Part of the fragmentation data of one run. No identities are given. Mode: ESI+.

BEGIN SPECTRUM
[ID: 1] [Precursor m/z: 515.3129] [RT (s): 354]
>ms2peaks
459.247 999
104.106 344
313.273 197
146.981 179
462.265 178
337.250 112
478.322 80
460.256 70
319.243 62
126.020 50
338.258 44
184.073 44
227.138 42
463.266 37
208.064 35
480.269 30
209.136 29
227.180 29
213.162 27
478.271 27
415.230 26
105.108 21
199.145 21
515.310 21
END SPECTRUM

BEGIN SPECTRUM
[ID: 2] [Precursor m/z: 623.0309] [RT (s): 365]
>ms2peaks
540.005 999
623.033 884
477.991 389
475.991 307
558.016 245
455.985 226
393.971 207
413.975 161
327.071 111
331.957 109
541.013 107
415.963 104
351.961 91
289.945 88
290.921 69
309.949 68
245.939 67
292.915 67
353.950 65
291.932 63
269.921 60
333.952 59
457.983 59
559.024 57
395.957 56
621.385 52
478.977 48
184.070 48
END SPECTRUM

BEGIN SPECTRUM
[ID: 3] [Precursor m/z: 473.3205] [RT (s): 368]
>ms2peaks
473.322 999
233.185 33
431.269 33
165.092 25
121.064 25
357.257 20
211.154 18
438.304 18
261.179 16
199.135 15
147.078 14
293.179 14
149.098 13
355.219 13
147.112 13
432.285 13
153.121 12
150.139 12
219.131 12
329.228 12
407.141 12
175.115 11
399.301 11
411.217 11
429.234 11
466.259 11
291.169 11
303.170 11
END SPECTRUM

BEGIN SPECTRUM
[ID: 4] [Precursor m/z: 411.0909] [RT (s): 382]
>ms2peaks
411.092 999
227.042 692
226.047 413
225.048 280
228.041 215
301.056 191
229.036 188
302.050 151
264.271 126
169.052 113
300.054 101
223.070 96
224.067 90
167.052 77
287.014 65
157.097 62
299.074 58
95.084 55
121.101 54
225.004 49
230.022 48
303.047 46
203.151 43
201.127 41
318.148 38
357.064 38
264.238 37
269.181 37
END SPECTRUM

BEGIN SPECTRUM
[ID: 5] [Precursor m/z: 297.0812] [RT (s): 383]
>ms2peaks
283.029 999
267.001 464
284.029 258
225.040 196
265.023 134
285.026 119
281.050 108
267.995 105
226.040 89
227.021 80
269.002 76
247.010 62
109.102 37
282.947 35
286.010 29
208.021 28
266.023 28
223.024 28
248.987 26
165.046 25
282.051 24
207.018 23
229.007 22
249.976 22
268.943 22
250.993 22
202.112 21
224.029 20
END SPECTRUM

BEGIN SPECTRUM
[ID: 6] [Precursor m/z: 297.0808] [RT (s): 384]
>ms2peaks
283.029 999
267.000 441
285.033 269
284.026 268
225.037 223
183.133 158
268.001 120
266.950 107
226.048 80
281.025 78
265.020 74
282.053 69
227.047 66
269.004 63
282.954 63
279.074 62
113.062 61
226.021 60
181.101 59
248.980 59
264.984 57
225.168 53
179.150 51
169.122 51
95.062 50
212.104 49
199.984 47
189.168 47
END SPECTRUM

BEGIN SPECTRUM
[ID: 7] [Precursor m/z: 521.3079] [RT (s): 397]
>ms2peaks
184.073 999
104.106 226
521.309 158
125.001 40
258.112 29
506.357 28
341.302 25
185.073 22
END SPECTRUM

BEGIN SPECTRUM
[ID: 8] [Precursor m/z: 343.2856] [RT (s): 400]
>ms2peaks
184.072 999
264.267 736
265.271 220
341.273 174
301.145 173
125.002 140
328.068 128
327.090 88
219.058 78
185.075 77
109.088 65
153.073 60
235.105 56
164.140 53
190.962 53
185.182 53
END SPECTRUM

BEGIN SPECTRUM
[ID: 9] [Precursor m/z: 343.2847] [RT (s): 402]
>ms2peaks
184.071 999
264.268 654
265.268 257
184.033 177
327.081 140
301.142 82
256.260 80
341.262 63
185.074 60
264.208 59
256.210 58
190.972 57
284.293 55
183.144 53
243.210 53
98.967 52
325.268 51
109.094 50
316.254 49
163.077 48
201.013 48
215.024 48
END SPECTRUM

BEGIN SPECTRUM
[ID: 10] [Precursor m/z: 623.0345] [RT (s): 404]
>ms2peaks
623.034 999
540.006 922
477.991 354
558.020 265
476.004 214
393.968 196
455.990 137
541.021 134
415.968 128
457.994 106
184.073 99
413.985 96
351.963 91
331.957 70
291.940 65
352.949 63
478.994 62
333.941 62
371.965 60
621.407 57
289.932 57
476.997 54
289.998 50
341.306 50
373.965 46
621.372 45
365.272 44
345.193 44
END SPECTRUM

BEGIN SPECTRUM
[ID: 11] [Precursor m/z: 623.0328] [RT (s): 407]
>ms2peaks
623.029 999
540.005 931
477.991 355
558.010 350
455.988 291
413.971 256
165.092 220
331.951 202
415.978 187
475.988 180
393.970 173
620.447 164
541.010 162
184.066 136
311.946 98
351.963 92
353.952 81
478.979 78
619.445 77
457.978 75
287.957 72
248.975 70
391.975 70
539.859 62
289.940 61
416.965 60
290.927 60
621.402 58
END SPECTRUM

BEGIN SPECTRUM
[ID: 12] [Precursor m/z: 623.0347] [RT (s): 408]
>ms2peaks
540.008 999
623.034 926
477.989 375
558.018 295
476.000 262
165.091 259
413.973 259
393.968 239
331.956 223
455.992 207
415.968 199
351.958 119
289.946 117
541.018 112
287.941 112
620.484 99
620.440 96
621.390 94
184.068 87
416.940 80
204.972 74
457.983 66
313.271 61
478.998 59
354.954 58
125.987 54
329.953 53
290.924 51
END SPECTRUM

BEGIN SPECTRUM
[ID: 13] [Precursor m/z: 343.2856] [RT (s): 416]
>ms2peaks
184.072 999
264.265 500
125.000 109
265.274 96
256.257 49
95.085 46
185.074 42
291.226 31
301.145 31
341.261 30
327.076 30
121.102 28
125.099 28
143.009 27
253.113 26
186.050 25
283.161 25
189.126 22
252.143 22
126.965 22
154.078 21
265.059 21
325.271 21
159.055 20
233.221 20
END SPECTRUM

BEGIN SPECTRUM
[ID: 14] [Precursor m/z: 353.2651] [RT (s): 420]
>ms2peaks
184.073 999
264.268 570
124.999 150
265.270 112
185.079 31
256.262 30
186.070 23
143.012 20
END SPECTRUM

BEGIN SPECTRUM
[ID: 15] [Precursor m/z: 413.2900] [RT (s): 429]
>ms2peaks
216.980 999
184.066 330
217.100 321
339.213 292
110.062 260
264.273 258
95.083 250
186.104 250
264.241 247
229.994 229
327.267 229
313.269 223
270.230 218
217.070 215
314.280 215
119.087 207
181.026 205
131.087 202
239.235 202
331.164 194
379.259 194
95.026 191
204.992 191
411.099 191
105.053 186
379.317 186
240.240 183
107.084 178
END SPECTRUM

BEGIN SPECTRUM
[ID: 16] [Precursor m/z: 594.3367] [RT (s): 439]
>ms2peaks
156.066 999
138.055 307
184.074 141
157.068 91
341.307 76
110.057 46
139.057 30
104.107 27
592.393 25
149.132 24
307.226 23
342.295 22
241.139 22
END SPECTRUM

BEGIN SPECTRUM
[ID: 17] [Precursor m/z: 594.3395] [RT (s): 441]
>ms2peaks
156.065 999
138.054 360
184.070 102
110.059 67
157.070 65
341.303 58
342.309 32
139.059 25
END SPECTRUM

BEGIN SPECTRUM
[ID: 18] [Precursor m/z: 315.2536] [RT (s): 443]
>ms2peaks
184.072 999
208.206 724
209.208 106
125.000 79
185.079 61
143.008 37
135.118 29
313.260 29
107.053 26
96.091 23
184.015 21
228.986 20
END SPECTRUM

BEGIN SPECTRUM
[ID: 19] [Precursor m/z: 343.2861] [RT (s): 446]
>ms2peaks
184.073 999
264.267 551
125.000 260
265.270 126
184.021 108
331.219 81
185.077 78
341.303 66
105.034 64
198.964 58
301.136 53
216.987 45
97.100 43
314.166 43
332.222 43
245.228 41
END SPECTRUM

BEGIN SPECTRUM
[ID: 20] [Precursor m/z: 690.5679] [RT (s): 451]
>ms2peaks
264.268 999
184.073 275
265.272 225
282.277 190
672.556 102
252.270 93
337.254 89
367.333 65
283.273 63
319.239 58
673.564 56
549.491 56
313.278 49
266.280 41
355.256 41
550.493 36
227.132 35
354.282 35
243.167 34
311.261 34
636.526 33
654.539 33
588.495 31
199.146 31
159.119 29
239.242 27
247.238 25
368.340 25
END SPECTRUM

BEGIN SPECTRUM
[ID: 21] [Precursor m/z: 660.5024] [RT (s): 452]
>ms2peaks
208.207 999
184.073 630
196.205 210
208.170 186
209.208 186
226.217 117
462.423 87
409.247 72
95.089 64
191.184 58
657.440 56
353.224 54
184.039 51
480.445 48
463.435 47
197.208 47
173.093 46
210.221 46
291.199 44
658.382 43
407.174 43
533.339 40
313.267 40
272.257 39
151.112 33
384.315 31
464.441 30
139.115 29
END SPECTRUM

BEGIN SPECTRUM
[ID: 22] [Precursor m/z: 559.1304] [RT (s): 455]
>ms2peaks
559.131 999
301.061 62
225.047 59
299.061 54
357.065 49
223.064 47
227.039 34
300.059 34
226.039 32
285.005 31
302.059 28
358.071 27
287.004 24
224.062 21
356.072 21
313.270 20
228.041 18
286.013 17
355.059 15
373.094 14
249.109 14
167.066 11
229.031 11
289.013 10
361.023 10
305.008 10
303.008 9
357.991 9
END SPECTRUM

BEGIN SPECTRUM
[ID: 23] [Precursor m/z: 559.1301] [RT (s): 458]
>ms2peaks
559.131 999
313.271 112
245.141 111
223.064 104
227.038 63
225.041 62
304.013 61
339.294 57
139.074 55
299.057 49
300.051 49
357.060 48
557.402 48
287.004 46
155.083 46
301.075 44
361.197 44
97.095 43
171.118 43
192.105 42
129.054 41
321.069 41
226.037 41
307.130 40
286.019 40
173.087 39
557.225 39
241.087 38
END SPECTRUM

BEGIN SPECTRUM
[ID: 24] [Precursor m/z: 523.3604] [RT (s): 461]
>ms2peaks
184.075 999
523.362 813
521.342 275
211.092 222
311.266 160
104.107 99
104.089 72
181.083 72
151.145 70
189.103 63
125.002 62
203.187 60
185.077 59
187.147 57
434.271 57
447.281 56
341.292 55
312.265 54
121.091 53
446.357 53
165.019 51
183.107 49
504.359 49
339.243 47
184.020 46
185.143 45
153.059 43
139.120 42
END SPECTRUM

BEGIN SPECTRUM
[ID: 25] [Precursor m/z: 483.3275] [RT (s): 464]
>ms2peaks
483.326 999
481.314 193
313.274 156
225.046 82
225.105 65
181.083 63
139.037 61
199.150 61
227.183 61
311.265 61
336.134 61
120.082 60
129.068 60
337.137 58
226.107 55
303.166 55
173.086 54
165.167 53
290.132 52
153.092 52
151.145 51
314.286 51
125.095 49
292.294 48
361.291 48
157.102 47
213.124 47
169.083 46
END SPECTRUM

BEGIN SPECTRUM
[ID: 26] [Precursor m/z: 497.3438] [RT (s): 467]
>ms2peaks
497.342 999
495.335 343
153.052 330
313.277 305
314.278 256
184.072 220
185.077 190
495.283 126
241.103 91
183.060 64
97.094 61
104.104 56
129.052 54
177.155 51
110.111 50
495.229 45
209.136 41
109.101 41
462.265 38
208.056 37
217.141 37
253.188 37
103.076 37
307.245 36
337.254 36
203.101 35
129.036 34
349.139 34
END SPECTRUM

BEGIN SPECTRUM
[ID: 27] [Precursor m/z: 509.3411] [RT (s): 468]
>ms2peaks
509.347 999
245.048 530
165.089 417
205.124 257
225.108 252
507.322 216
285.065 122
339.288 99
166.093 80
195.061 79
285.243 72
281.137 71
209.085 65
107.083 62
187.114 60
286.094 59
171.067 58
169.052 57
285.019 57
207.102 54
125.096 52
197.056 52
139.025 49
172.041 49
339.253 49
185.138 48
244.965 48
283.265 47
END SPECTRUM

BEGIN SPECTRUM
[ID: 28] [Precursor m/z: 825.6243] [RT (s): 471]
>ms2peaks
184.072 999
381.313 621
645.486 424
373.274 371
146.985 234
382.322 228
363.303 178
399.328 163
823.487 158
769.477 146
109.101 142
355.263 134
271.206 102
646.489 95
374.275 92
207.050 88
400.328 82
185.072 79
770.440 76
623.491 71
255.210 69
353.252 69
337.256 67
325.255 67
361.268 66
161.129 64
822.525 58
251.175 56
END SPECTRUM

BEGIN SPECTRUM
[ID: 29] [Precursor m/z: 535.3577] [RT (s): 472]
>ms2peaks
535.356 999
225.108 509
281.136 155
148.007 153
311.250 139
195.102 90
197.112 85
226.120 83
223.068 73
259.148 72
520.329 56
533.338 53
533.380 50
189.107 47
181.086 46
203.116 46
284.139 43
224.071 42
333.233 42
503.384 42
136.122 41
227.088 40
299.064 38
227.121 37
165.110 36
355.054 36
161.124 34
532.366 34
END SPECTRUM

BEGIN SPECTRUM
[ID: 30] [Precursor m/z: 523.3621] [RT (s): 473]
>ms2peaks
523.358 999
521.351 395
184.073 339
339.288 210
153.055 155
185.076 147
104.109 119
183.059 100
341.303 84
313.277 80
361.283 68
135.115 67
109.100 64
163.017 57
520.347 53
163.116 51
520.390 49
153.030 48
107.086 47
207.053 47
258.108 46
243.105 46
314.257 45
171.120 45
340.152 44
185.135 41
195.137 41
363.284 41
END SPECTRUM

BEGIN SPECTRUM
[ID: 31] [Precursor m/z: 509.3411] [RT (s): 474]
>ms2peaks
197.077 999
509.348 863
313.276 271
165.089 188
245.047 133
507.332 109
205.125 99
506.338 89
257.238 70
507.399 70
133.099 69
109.089 66
285.071 65
253.103 62
314.269 59
245.139 56
179.108 55
506.376 49
167.066 49
123.121 48
208.185 47
227.083 46
173.119 46
199.097 46
97.105 45
95.074 45
198.093 44
283.256 44
END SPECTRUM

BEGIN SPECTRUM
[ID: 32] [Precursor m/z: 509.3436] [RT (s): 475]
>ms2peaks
509.344 999
197.078 302
507.339 101
313.270 97
195.099 77
199.087 71
245.046 48
256.269 44
167.071 40
314.270 39
165.092 34
253.105 34
239.234 33
123.110 32
196.098 31
189.139 28
425.303 27
193.186 27
198.090 26
205.109 24
95.087 23
121.100 23
289.116 22
110.100 21
207.055 21
225.108 21
99.102 21
276.257 21
END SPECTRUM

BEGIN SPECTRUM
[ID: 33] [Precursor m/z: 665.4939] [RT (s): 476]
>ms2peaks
665.492 999
184.073 984
353.230 348
663.416 288
663.443 280
185.075 274
409.251 125
313.278 116
227.085 83
410.251 82
633.414 74
313.251 72
662.413 67
354.201 64
325.170 64
411.174 64
184.000 61
314.275 60
267.118 60
355.154 60
663.282 58
211.059 58
407.181 58
264.277 57
339.154 56
489.324 54
137.130 53
354.236 53
END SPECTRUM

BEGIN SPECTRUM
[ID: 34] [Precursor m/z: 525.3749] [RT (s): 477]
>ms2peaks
525.376 999
184.074 491
523.360 314
241.138 310
209.115 303
285.241 205
297.159 133
522.596 110
133.066 85
243.154 77
193.124 70
313.253 68
236.238 63
212.149 60
341.279 58
97.096 54
166.062 51
295.133 49
100.986 49
272.152 49
342.651 48
147.111 47
165.093 46
229.145 45
104.075 45
306.215 45
109.100 44
END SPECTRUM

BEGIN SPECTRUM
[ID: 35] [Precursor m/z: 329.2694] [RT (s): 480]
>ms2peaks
184.072 999
236.236 643
237.235 111
124.995 66
185.072 61
208.204 52
234.217 36
256.264 34
109.103 29
108.080 27
189.071 20
END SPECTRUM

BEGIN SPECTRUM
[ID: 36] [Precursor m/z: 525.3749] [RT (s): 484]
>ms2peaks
525.372 999
523.357 943
184.072 340
211.092 216
313.274 152
269.136 108
213.109 105
523.589 99
523.269 94
314.279 89
181.082 88
522.359 76
109.103 75
212.096 74
104.103 67
247.054 66
522.527 65
522.587 59
522.393 54
493.342 50
223.138 45
157.102 43
212.076 42
99.118 38
309.141 36
335.259 36
120.087 34
252.167 33
END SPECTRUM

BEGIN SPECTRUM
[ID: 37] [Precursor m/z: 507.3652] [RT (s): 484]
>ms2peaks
507.363 999
195.095 165
313.274 143
251.124 73
184.076 72
165.085 53
505.334 50
227.114 50
194.103 48
139.078 34
142.094 33
301.156 33
314.279 33
253.104 32
109.057 31
211.195 30
180.136 29
149.143 29
251.092 29
173.090 28
177.069 28
109.028 27
95.079 27
END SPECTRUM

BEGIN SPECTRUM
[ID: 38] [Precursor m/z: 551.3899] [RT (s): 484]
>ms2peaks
551.383 999
549.375 193
209.077 133
549.330 123
184.077 110
267.119 109
211.089 102
209.110 76
109.105 74
297.159 68
313.262 61
239.111 59
241.138 58
119.090 56
129.066 54
139.114 50
147.123 49
293.079 48
320.805 46
145.070 45
313.311 45
344.981 45
284.276 44
END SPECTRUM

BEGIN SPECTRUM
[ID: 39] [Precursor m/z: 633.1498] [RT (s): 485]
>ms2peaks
633.150 999
264.267 43
225.057 41
224.066 39
357.065 36
223.064 34
631.403 32
361.018 31
286.011 27
355.069 25
299.059 24
358.063 23
227.039 22
226.046 21
287.012 20
301.056 20
300.053 17
360.023 17
297.173 16
356.077 15
305.019 14
268.980 14
303.024 14
630.419 14
184.079 13
359.055 13
302.049 12
135.114 12
END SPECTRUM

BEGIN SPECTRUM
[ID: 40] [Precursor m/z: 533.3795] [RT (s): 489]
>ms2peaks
533.376 999
339.290 155
531.346 85
251.125 74
131.074 67
163.153 62
253.986 62
197.079 56
156.047 56
129.107 55
185.134 55
184.074 53
175.108 51
221.116 50
111.079 48
459.367 47
428.207 46
140.039 45
365.222 45
166.989 44
195.096 43
531.259 43
END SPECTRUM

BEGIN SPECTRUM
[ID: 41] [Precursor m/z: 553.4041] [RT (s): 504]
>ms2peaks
553.405 999
297.168 262
241.141 218
551.355 161
209.116 148
551.389 140
550.644 135
550.621 127
551.619 122
243.161 117
297.123 99
139.100 90
313.258 90
299.351 56
242.126 55
239.132 50
510.332 50
509.337 46
355.049 45
225.105 42
231.996 42
551.581 42
197.119 41
109.094 40
134.108 40
121.070 39
305.136 38
205.129 38
END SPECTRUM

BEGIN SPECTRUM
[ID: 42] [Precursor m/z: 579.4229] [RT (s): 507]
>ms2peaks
579.427 999
241.135 214
577.430 194
297.161 123
209.112 110
121.100 87
184.072 85
577.292 75
298.187 73
243.160 69
137.094 64
258.113 62
339.275 62
269.156 55
189.159 54
205.199 54
128.106 53
189.087 52
201.099 50
155.015 47
264.264 47
311.250 47
139.076 46
518.251 44
END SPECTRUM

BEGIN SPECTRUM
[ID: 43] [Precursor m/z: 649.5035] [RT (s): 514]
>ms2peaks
647.487 999
264.268 846
649.496 842
184.075 220
335.221 219
519.361 216
282.277 184
252.267 173
265.277 148
391.206 132
265.248 124
313.270 117
336.215 99
489.363 91
337.236 87
173.114 83
335.190 81
647.308 81
533.388 79
156.062 74
393.261 74
475.346 74
503.373 74
491.335 68
229.132 65
395.208 65
282.244 65
393.164 64
END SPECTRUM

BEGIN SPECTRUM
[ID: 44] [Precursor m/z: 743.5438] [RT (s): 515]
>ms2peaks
184.073 999
601.519 275
602.525 128
185.076 56
265.246 43
603.526 41
599.492 37
741.487 30
263.237 27
740.507 24
313.270 24
362.277 21
END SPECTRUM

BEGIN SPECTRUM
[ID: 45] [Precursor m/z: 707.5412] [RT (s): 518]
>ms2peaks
184.073 999
707.544 325
705.521 194
395.273 60
185.076 57
367.246 28
451.308 27
423.265 26
124.997 21
END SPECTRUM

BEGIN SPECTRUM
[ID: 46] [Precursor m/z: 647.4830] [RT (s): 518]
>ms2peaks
647.490 999
335.218 184
264.266 126
313.275 102
184.072 88
391.239 82
337.242 78
336.225 64
393.262 50
265.272 46
392.248 41
264.237 39
645.444 36
109.103 31
336.184 29
338.233 26
314.275 25
547.396 25
282.277 25
257.248 23
239.238 23
337.201 23
507.364 21
252.274 20
533.357 19
265.097 18
517.377 18
475.342 17
END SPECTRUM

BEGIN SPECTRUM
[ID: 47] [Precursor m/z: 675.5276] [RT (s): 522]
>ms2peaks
184.072 999
673.498 409
185.077 60
335.216 55
391.246 50
673.381 34
339.287 22
END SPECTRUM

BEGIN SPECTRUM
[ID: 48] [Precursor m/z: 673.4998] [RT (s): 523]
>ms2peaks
184.073 999
673.503 297
335.220 47
391.251 44
671.495 39
185.075 30
124.997 29
339.285 20
671.614 20
END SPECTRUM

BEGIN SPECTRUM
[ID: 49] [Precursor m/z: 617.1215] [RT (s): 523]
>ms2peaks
617.119 999
300.068 80
357.048 69
301.076 58
184.075 53
299.062 50
540.012 47
299.025 44
297.078 43
234.139 42
615.427 40
110.060 39
223.060 39
187.143 37
475.988 37
265.261 35
615.486 34
225.161 33
304.011 33
133.087 32
155.003 32
241.194 32
417.255 32
END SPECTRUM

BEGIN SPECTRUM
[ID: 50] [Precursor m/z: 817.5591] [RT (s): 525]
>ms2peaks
184.072 999
817.550 423
815.546 303
814.542 200
164.008 119
355.068 91
813.538 82
813.516 74
675.522 73
758.507 65
755.485 63
146.986 61
603.522 59
481.224 51
677.547 49
771.497 47
185.075 45
773.508 44
299.065 44
676.527 40
621.484 39
745.478 36
815.666 34
757.508 33
813.465 32
757.464 32
805.546 30
631.491 30
END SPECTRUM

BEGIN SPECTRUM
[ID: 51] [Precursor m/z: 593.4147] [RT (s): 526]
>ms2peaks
593.416 999
211.094 112
405.310 103
209.074 57
591.411 57
264.258 45
223.061 41
591.460 41
406.315 40
281.038 39
212.090 38
383.316 37
184.071 35
191.055 33
548.508 33
423.337 32
161.127 30
401.372 30
300.052 29
311.317 28
END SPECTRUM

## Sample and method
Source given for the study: animalia
Mass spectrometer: maXis
Preparation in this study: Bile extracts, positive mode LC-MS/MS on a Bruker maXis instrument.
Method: positive mode LC-MS/MS, maXis
Material: bile
Data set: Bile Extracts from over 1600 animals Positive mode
